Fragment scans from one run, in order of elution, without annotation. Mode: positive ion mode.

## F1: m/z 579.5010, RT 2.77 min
133.0845 20
301.1414 999
543.4752 25
561.4945 115
570.9160 88

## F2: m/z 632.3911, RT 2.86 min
59.0636 30
88.1139 30
101.1028 25
102.1289 240
354.2780 23
425.3377 19
521.0020 21
531.2711 43
532.2740 27
533.2916 54
533.3226 27
569.3487 55
591.3915 56
597.4532 20
597.4838 40
597.5257 20
614.0994 17
614.4203 17
615.2857 17
615.4623 49
630.4074 35
632.3940 999

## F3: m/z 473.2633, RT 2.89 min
59.0632 129
88.1121 10
301.1458 14
413.2723 32
420.4023 25
473.2666 999

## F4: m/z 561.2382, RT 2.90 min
151.1428 9
279.2245 10
283.1007 7
335.3009 6
431.3926 6
502.3025 25
525.4637 28
543.4675 29
561.2356 999

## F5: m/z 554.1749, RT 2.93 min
207.0349 93
223.0635 244
267.0023 178
281.0489 179
297.0882 29
315.0969 50
355.0714 834
371.1034 999
419.1906 48
420.1816 97
420.2019 40
429.0995 31
503.1107 44
519.4549 30
537.1532 95
537.4320 39
554.1701 328

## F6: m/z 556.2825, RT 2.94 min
159.0806 158
175.0166 48
209.0314 22
223.0611 23
231.0764 39
253.1197 24
267.0009 26
269.0002 27
283.0492 39
355.0688 30
356.0723 30
357.0715 77
371.1063 44
371.2217 26
372.1062 25
373.0998 105
483.1933 88
539.2540 999
539.4271 28
556.2806 154

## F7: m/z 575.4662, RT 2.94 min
149.0215 94
150.0276 24
205.0896 58
206.0858 46
271.2062 31
279.1224 16
279.1617 116
280.1664 97
335.1827 24
377.0925 20
389.3397 28
403.3615 61
433.1540 166
433.3287 48
447.3491 35
461.3644 18
475.3769 21
515.3679 19
521.4409 26
539.4341 32
557.4587 312
575.4679 999

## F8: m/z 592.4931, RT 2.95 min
265.2145 27
279.2250 62
279.2418 52
303.2465 24
387.3595 23
389.3455 66
403.3585 74
415.3086 26
417.3678 26
425.3445 38
431.3613 25
435.3376 33
441.3685 32
461.3677 31
475.3763 39
521.4410 105
533.2982 23
539.4476 184
557.4597 962
575.3015 51
575.4725 999
592.4866 619

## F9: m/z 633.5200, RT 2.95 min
59.0626 110
88.1121 51
102.1293 21
103.0879 50
103.1312 25
229.0097 13
435.1674 63
436.1852 13
491.1790 14
491.2228 14
513.3547 14
532.2801 19
571.1603 15
571.1794 15
573.2610 20
573.3972 25
598.4539 15
616.1462 16
616.1776 66
616.4047 10
616.4677 21
633.5229 999

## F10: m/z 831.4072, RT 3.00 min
301.1432 123
553.2574 999
831.4083 313

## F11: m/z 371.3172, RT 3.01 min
59.0616 468
59.0738 133
73.0495 46
88.1131 419
129.0510 246
147.0661 92
166.9523 84
259.1804 105
265.0231 106
266.9940 35
267.0057 212
268.9663 142
311.2020 115
353.2495 81
353.3118 41
354.3516 245
354.3827 184
355.0760 531
355.2365 82
371.3123 999

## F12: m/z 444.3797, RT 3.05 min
59.0627 399
88.1134 12
95.0858 13
102.1321 9
129.0887 11
185.1197 18
191.1769 18
255.2355 11
324.2229 12
324.2528 16
345.2855 12
363.3542 34
377.3090 17
381.3602 61
381.3850 26
391.3492 50
395.3174 9
408.3957 13
409.3728 133
427.3593 14
427.3843 30
444.3803 999

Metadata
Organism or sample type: Homo sapiens
Material: plasma
Clinical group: diabetic
Method: reversed-phase LC-MS positive mode QTOF
Neuropathy: present
Data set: Metabolomics Workbench ST000743 - GNPS - Metabolomics of bariatric weight loss
Tags: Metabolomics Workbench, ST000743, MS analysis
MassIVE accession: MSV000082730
